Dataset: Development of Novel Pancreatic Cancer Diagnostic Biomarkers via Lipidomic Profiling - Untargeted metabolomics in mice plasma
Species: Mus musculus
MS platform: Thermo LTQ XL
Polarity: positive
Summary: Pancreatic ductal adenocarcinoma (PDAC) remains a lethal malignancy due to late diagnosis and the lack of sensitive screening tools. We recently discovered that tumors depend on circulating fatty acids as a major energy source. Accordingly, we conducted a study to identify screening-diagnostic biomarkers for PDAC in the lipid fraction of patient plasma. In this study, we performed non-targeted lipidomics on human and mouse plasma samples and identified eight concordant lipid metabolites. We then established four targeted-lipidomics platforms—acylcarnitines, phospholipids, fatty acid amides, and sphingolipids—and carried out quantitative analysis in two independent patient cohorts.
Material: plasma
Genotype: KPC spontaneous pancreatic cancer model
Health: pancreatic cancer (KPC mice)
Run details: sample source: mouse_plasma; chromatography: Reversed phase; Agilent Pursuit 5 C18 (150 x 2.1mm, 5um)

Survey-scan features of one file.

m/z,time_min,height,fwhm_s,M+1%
152.946,0.28,3.4e5,6,-
115.382,0.78,3.4e5,3,-
152.946,1.01,3.0e5,10,-
195.035,1.06,4.1e5,3,-
132.076,1.13,7.8e5,2,-
80.947,1.13,6.4e5,2,-
216.922,1.19,1.3e6,14,-
83.046,1.21,2.2e6,12,-
203.052,1.22,1.6e7,12,7
226.950,1.22,2.4e6,10,-
225.033,1.22,1.0e6,7,-
140.067,1.24,4.7e6,10,-
158.963,1.25,2.5e6,11,-
281.171,1.25,1.8e6,18,-
90.976,1.25,1.6e6,11,-
219.025,1.25,1.3e6,13,-
271.025,1.25,1.1e6,2,-
301.140,1.26,3.9e6,14,-
118.086,1.26,2.5e6,17,-
115.036,1.26,1.7e6,9,-
217.103,1.26,6.7e6,12,-
135.002,1.30,3.0e6,10,-
270.976,1.30,1.3e6,5,-
231.119,1.31,8.5e5,5,-
157.083,1.33,1.5e6,17,-
132.101,1.35,7.3e6,15,-
166.085,1.35,1.9e6,12,-
289.161,1.37,1.2e6,5,-
333.187,1.37,1.1e6,5,-
245.135,1.38,1.2e6,4,-
347.202,1.38,1.1e6,2,-
273.066,1.39,2.2e6,5,-
251.084,1.42,1.8e6,6,-
80.947,1.42,6.9e5,4,-
135.101,1.46,7.6e5,6,-
455.299,1.46,8.1e5,6,-
340.110,1.51,1.4e6,6,-
275.081,1.51,1.4e6,7,-
253.099,1.52,2.7e6,7,-
229.140,1.52,1.6e6,6,-
207.158,1.54,2.3e6,6,-
359.202,1.56,1.4e6,11,-
391.228,1.56,1.1e6,5,-
289.097,1.60,3.1e6,8,-
267.115,1.63,7.7e6,8,-
301.099,1.63,3.0e6,8,-
323.081,1.63,1.2e6,5,-
168.047,1.67,8.8e6,9,-
405.244,1.68,2.4e6,7,-
373.218,1.68,2.0e6,7,-
122.125,1.70,1.2e6,111,-
751.510,1.75,1.8e6,10,48
376.258,1.77,7.1e7,12,23
398.240,1.78,8.7e6,21,-
394.288,1.78,4.4e6,16,-
121.122,1.78,1.6e7,153,-
103.111,1.78,8.7e6,160,-
61.064,1.78,6.7e6,168,-
79.075,1.78,2.0e6,114,-
399.243,1.82,1.9e6,18,-
393.284,1.83,1.9e7,16,-
419.259,1.86,2.2e6,8,-
373.218,1.87,1.2e6,9,-
449.347,1.91,7.5e5,10,-
421.316,1.92,9.4e5,29,-
357.223,1.98,6.5e5,5,-
403.265,1.98,5.8e5,2,-
145.016,2.05,1.2e6,74,-
387.233,2.06,1.4e6,10,-
433.275,2.10,2.5e6,9,-
205.074,2.16,1.0e6,67,-
392.253,2.21,1.6e6,9,-
414.234,2.21,8.2e5,8,-
260.236,2.30,1.8e6,7,-
239.161,2.31,8.7e5,10,-
401.249,2.34,1.0e6,10,-
433.274,2.34,7.2e5,8,-
447.290,2.42,1.7e6,9,-
135.101,2.47,1.0e6,90,-
199.168,2.52,5.2e5,22,-
157.083,2.59,6.5e5,50,-
104.114,2.63,6.4e5,57,-
461.306,2.69,1.2e6,8,-
274.273,2.69,8.4e5,10,-
415.265,2.69,6.3e5,6,-
277.179,2.69,5.0e5,3,-
235.168,2.72,4.8e5,3,-
239.200,2.80,5.1e5,3,-
288.288,2.88,5.6e6,15,19
260.231,2.96,2.2e6,3,-
259.189,2.96,1.2e7,10,15
281.171,2.96,8.2e6,9,14
185.116,2.96,8.9e5,7,-
205.085,3.01,1.9e6,11,-
301.140,3.02,8.3e6,11,15
279.158,3.02,7.4e6,11,16
149.023,3.03,4.1e6,15,-
415.291,3.12,4.9e6,8,22
393.309,3.12,4.2e7,7,25
291.286,3.16,1.3e6,10,-
290.283,3.19,6.6e6,9,-
352.306,3.20,4.0e6,6,-
349.234,3.23,2.0e6,6,-
344.278,3.23,1.8e6,5,-
325.176,3.31,3.2e6,6,-
199.168,3.32,3.8e7,7,13
287.221,3.32,2.3e7,7,17
304.247,3.32,2.0e7,7,16
111.116,3.32,1.5e7,7,9
309.202,3.33,4.8e7,8,17
69.069,3.33,2.1e6,6,-
157.083,3.48,6.5e5,10,-
205.085,3.49,9.7e5,15,-
302.143,3.49,8.2e5,11,-
468.306,3.52,6.0e5,3,-
590.487,3.56,9.4e5,4,-
79.075,3.57,1.8e6,49,-
122.125,3.58,1.1e6,38,-
135.101,3.58,8.5e5,33,-
280.161,3.58,7.5e5,11,-
518.322,3.59,1.2e6,4,-
351.321,3.64,7.2e5,4,-
494.322,3.67,2.4e6,5,-
569.341,3.67,8.3e5,3,-
566.319,3.68,7.3e5,3,-
228.231,3.73,2.0e6,5,-
568.337,3.76,4.8e6,4,27
316.320,3.76,1.6e6,25,-
566.319,3.76,9.0e5,3,-
544.337,3.79,8.1e6,5,30
115.389,3.80,4.9e5,6,-
520.337,3.83,2.1e7,7,29
543.323,3.83,5.4e5,2,-
200.200,3.84,1.7e6,5,-
542.319,3.85,2.2e6,8,-
518.320,3.92,9.8e5,3,-
214.252,3.93,1.8e6,8,-
255.242,3.95,9.3e6,4,17
301.140,3.95,1.8e6,8,-
309.250,3.95,1.1e6,2,-
281.171,3.95,1.0e6,8,-
546.353,3.98,1.6e6,3,-
522.354,3.99,3.4e6,4,29
496.338,4.03,4.1e7,6,25
518.320,4.03,3.6e6,7,26
135.101,4.04,5.7e5,2,-
337.272,4.07,3.4e6,4,-
355.283,4.07,3.2e6,4,-
377.265,4.07,2.3e6,9,-
280.262,4.08,3.6e6,5,-
242.247,4.10,1.7e6,3,-
522.352,4.11,1.5e7,6,29
544.336,4.14,2.0e6,7,-
372.309,4.15,1.5e6,2,-
318.314,4.17,2.7e6,12,-
269.258,4.18,3.2e6,4,-
256.262,4.22,2.4e7,4,18
316.320,4.22,2.4e6,10,-
325.309,4.22,6.2e6,13,-
283.262,4.22,2.2e6,12,-
149.023,4.22,1.6e6,10,-
365.301,4.24,4.0e6,12,-
231.250,4.24,1.6e6,13,-
313.272,4.26,1.7e6,2,-
279.158,4.27,2.8e6,18,-
510.353,4.27,1.6e6,2,-
230.247,4.28,1.0e7,21,-
301.140,4.29,2.5e6,18,-
282.278,4.30,4.2e7,6,19
304.260,4.30,5.9e6,5,-
270.278,4.31,2.6e6,4,-
228.231,4.33,3.2e7,5,15
339.288,4.34,3.6e6,4,-
379.280,4.34,3.6e6,4,-
357.299,4.34,2.2e6,2,-
353.265,4.34,1.8e6,3,-
283.274,4.40,6.5e7,4,19
240.267,4.41,3.5e6,4,-
337.281,4.41,1.3e7,3,20
79.075,4.44,1.1e6,9,-
546.351,4.45,4.2e6,6,-
228.200,4.45,1.6e6,2,-
356.293,4.45,7.1e5,2,-
524.369,4.47,2.0e7,6,28
298.309,4.52,4.9e6,5,-
104.106,4.52,1.3e6,3,-
281.171,4.53,8.1e5,2,-
242.247,4.56,7.1e6,4,-
228.195,4.57,4.3e6,4,-
270.278,4.57,1.5e7,4,18
297.289,4.64,4.3e6,5,-
371.100,4.65,6.6e6,7,-
306.276,4.68,3.8e6,3,-
332.294,4.68,2.9e6,3,-
413.265,4.69,1.5e7,7,25
284.294,4.69,1.3e7,4,20
279.158,4.69,3.2e6,29,-
391.283,4.69,2.4e7,13,27
429.239,4.69,2.0e6,4,-
149.023,4.72,4.2e6,17,-
473.316,4.72,5.6e6,4,31
371.314,4.74,1.0e7,7,25
393.296,4.74,4.7e6,11,-
310.309,4.74,4.6e6,5,-
358.309,4.76,1.8e6,2,-
312.325,4.77,4.1e6,5,-
256.262,4.80,6.5e7,7,19
298.309,4.80,2.2e6,4,-
377.297,4.87,1.2e6,2,-
365.312,4.88,9.8e6,5,23
311.304,4.88,5.8e7,6,21
268.299,4.88,2.9e6,5,-
621.603,4.88,1.4e6,2,-
381.286,4.89,1.7e6,5,-
301.140,4.93,1.8e6,13,-
244.262,4.93,1.1e6,6,-
419.306,4.96,1.2e6,3,-
496.337,4.96,8.7e5,8,-
326.340,4.99,1.0e7,4,23
280.262,5.02,1.3e6,3,-
462.144,5.02,1.3e6,4,-
445.118,5.03,1.6e6,6,-
179.063,5.04,2.5e6,25,-
282.278,5.04,9.9e5,12,-
270.278,5.04,8.8e6,6,18
298.309,5.07,2.3e7,5,21
320.291,5.07,1.2e6,3,-
312.325,5.09,2.0e6,6,-
340.356,5.09,8.7e5,2,-
505.343,5.12,1.9e6,4,-
496.337,5.13,1.0e6,3,-
869.711,5.19,1.7e6,3,-
98.984,5.20,3.0e6,6,-
211.108,5.20,1.7e6,5,-
435.358,5.21,4.3e7,7,27
338.340,5.21,3.1e7,6,22
407.384,5.21,9.0e6,11,26
457.340,5.21,5.5e6,7,23
360.322,5.21,4.5e6,9,-
323.233,5.21,4.5e6,6,-
340.356,5.28,8.4e6,5,27
366.321,5.29,2.8e6,5,-
284.293,5.31,7.9e7,8,19
421.323,5.32,4.0e6,4,-
391.283,5.32,2.1e6,11,-
149.023,5.32,1.7e6,13,-
405.328,5.34,2.6e6,3,-
279.158,5.34,2.3e6,17,-
259.189,5.35,1.8e6,23,-
298.309,5.38,2.9e6,8,-
419.344,5.38,1.3e6,2,-
256.262,5.38,1.1e6,5,-
536.164,5.39,1.2e6,3,-
281.171,5.39,8.3e5,2,-
463.317,5.57,4.3e6,5,-
308.294,5.57,2.3e6,5,-
313.236,5.57,1.8e6,16,-
341.267,5.57,1.0e6,9,-
447.342,5.58,1.7e7,19,30
400.340,5.58,1.1e6,12,-
871.696,5.58,9.0e5,5,-
425.360,5.58,6.2e7,15,29
281.210,5.59,5.1e6,15,-
312.325,5.64,1.0e6,2,-
242.283,5.66,5.5e6,17,16
259.189,5.66,1.2e6,5,-
155.070,5.67,1.3e6,13,-
396.419,5.67,1.1e6,3,-
682.632,5.69,1.4e6,10,-
326.341,5.72,9.3e5,2,-
322.309,5.83,9.8e5,3,-
281.171,5.86,1.2e6,25,-
258.278,5.88,4.6e7,35,18
301.140,5.88,2.4e6,30,-
442.352,5.88,5.9e6,6,28
312.325,5.88,1.9e6,5,-
259.189,5.88,1.6e6,23,-
149.023,5.88,1.1e6,33,-
391.282,5.88,9.4e5,26,-
426.355,5.88,8.5e5,10,-
701.557,5.92,7.4e5,4,-
209.051,5.96,5.4e5,22,-
756.550,6.15,7.5e5,7,-
79.075,6.17,7.9e5,32,-
195.035,6.17,4.5e5,15,-
368.350,6.20,8.3e5,10,-
806.567,6.20,5.3e5,5,-
256.262,6.21,3.7e5,2,-
424.449,6.24,1.1e6,5,-
685.433,6.31,9.5e5,6,-
782.567,6.32,1.7e6,6,49
665.457,6.32,7.0e5,6,-
104.106,6.33,9.1e5,12,-
756.550,6.33,7.6e5,5,-
77.239,6.33,5.3e5,8,-
663.450,6.35,6.8e6,6,44
115.380,6.35,7.1e5,8,-
146.029,6.35,6.0e5,8,-
920.722,6.35,5.1e5,5,-
703.571,6.36,4.6e6,3,38
354.371,6.36,6.0e5,4,-
806.565,6.40,2.1e6,7,48
379.352,6.45,6.4e6,8,23
115.384,6.52,3.6e5,5,-
782.566,6.54,2.1e6,7,49
808.581,6.59,3.4e5,5,-
760.573,6.64,2.5e5,10,-
115.390,6.66,2.3e5,7,-
146.034,6.66,1.9e5,3,-
780.548,6.72,1.8e5,8,-
195.035,6.83,2.4e5,8,-
209.050,6.84,3.7e5,12,-
185.092,6.84,2.9e5,8,-
122.125,6.84,2.7e5,25,-
143.045,6.84,2.5e5,3,-
179.063,6.84,2.5e5,5,-
157.083,6.86,2.2e5,3,-
259.189,6.89,5.2e5,10,-
452.480,6.93,1.6e6,11,32
115.376,6.96,5.1e5,7,-
758.566,6.98,2.5e6,9,44
784.581,6.98,1.4e6,10,49
782.566,6.99,7.8e5,9,-
369.349,7.00,1.2e7,8,28
115.378,7.01,6.2e5,6,-
146.026,7.03,5.0e5,2,-
149.022,7.04,6.0e5,12,-
391.282,7.04,5.2e5,6,-
301.139,7.05,1.1e6,13,-
104.106,7.05,6.5e5,13,-
279.158,7.05,7.1e5,12,-
259.281,7.06,8.4e5,11,-
772.582,7.06,4.1e5,3,-
281.171,7.07,5.6e5,17,-
284.293,7.08,3.7e5,14,-
272.293,7.09,1.1e6,27,-
834.597,7.13,6.3e5,6,53
760.582,7.20,1.6e6,7,45
782.565,7.20,1.9e5,2,-
115.380,7.22,2.2e5,6,-
273.297,7.22,1.5e5,9,-
810.596,7.32,1.5e6,9,51
383.365,7.33,2.4e5,2,-
185.092,7.42,3.1e5,13,-
143.045,7.42,2.7e5,12,-
115.014,7.42,1.5e5,3,-
786.597,7.49,1.7e6,20,49
115.389,7.54,3.0e5,3,-
122.125,7.54,2.5e5,22,-
808.579,7.58,2.3e5,12,-
259.281,7.62,5.8e5,10,-
421.399,7.63,4.0e5,8,-
115.380,7.67,3.2e5,3,-
480.511,7.76,3.7e6,13,37
812.613,7.82,3.1e5,8,-
259.269,7.85,6.3e5,10,-
284.293,7.90,3.6e5,6,-
508.579,7.91,3.4e5,15,-
391.282,7.99,4.5e5,26,-
259.189,8.00,1.1e6,27,-
143.045,8.00,5.8e5,25,-
135.101,8.00,4.9e5,39,-
195.035,8.00,4.0e5,30,-
104.106,8.04,6.7e5,20,-
494.527,8.05,7.0e5,21,-
259.264,8.05,6.9e5,7,-
79.075,8.05,5.9e5,38,-
270.314,8.14,5.9e6,16,20
104.106,8.18,5.7e5,2,-
788.614,8.20,6.5e5,11,-
104.106,8.29,7.0e5,6,-
79.075,8.30,6.2e5,15,-
259.200,8.32,8.5e5,12,-
259.264,8.36,6.0e5,2,-
104.106,8.43,7.5e5,8,-
288.315,8.43,6.6e5,38,-
286.309,8.46,3.9e7,60,20
259.268,8.46,8.4e5,15,-
302.143,8.52,4.6e5,4,-
259.189,8.61,1.2e6,20,-
259.202,8.71,1.2e6,44,-
647.456,8.72,1.4e6,10,46
508.543,8.80,6.2e6,12,33
259.281,8.87,8.9e5,44,-
104.106,8.91,9.1e5,8,-
309.202,9.02,5.1e5,8,-
463.446,9.09,1.7e7,10,27
309.203,9.13,4.8e5,2,-
104.106,9.20,8.7e5,4,-
813.681,9.23,7.1e5,9,-
522.558,9.23,5.9e5,6,-
104.106,9.40,1.1e6,7,-
259.263,9.46,7.5e5,7,-
536.574,9.53,6.1e5,12,-
369.350,9.63,9.0e5,64,-
272.293,9.64,5.7e5,51,-
149.022,9.69,1.2e6,539,-
259.268,9.78,9.5e5,7,-
258.278,9.80,5.7e6,148,-
259.281,9.89,9.7e5,14,-
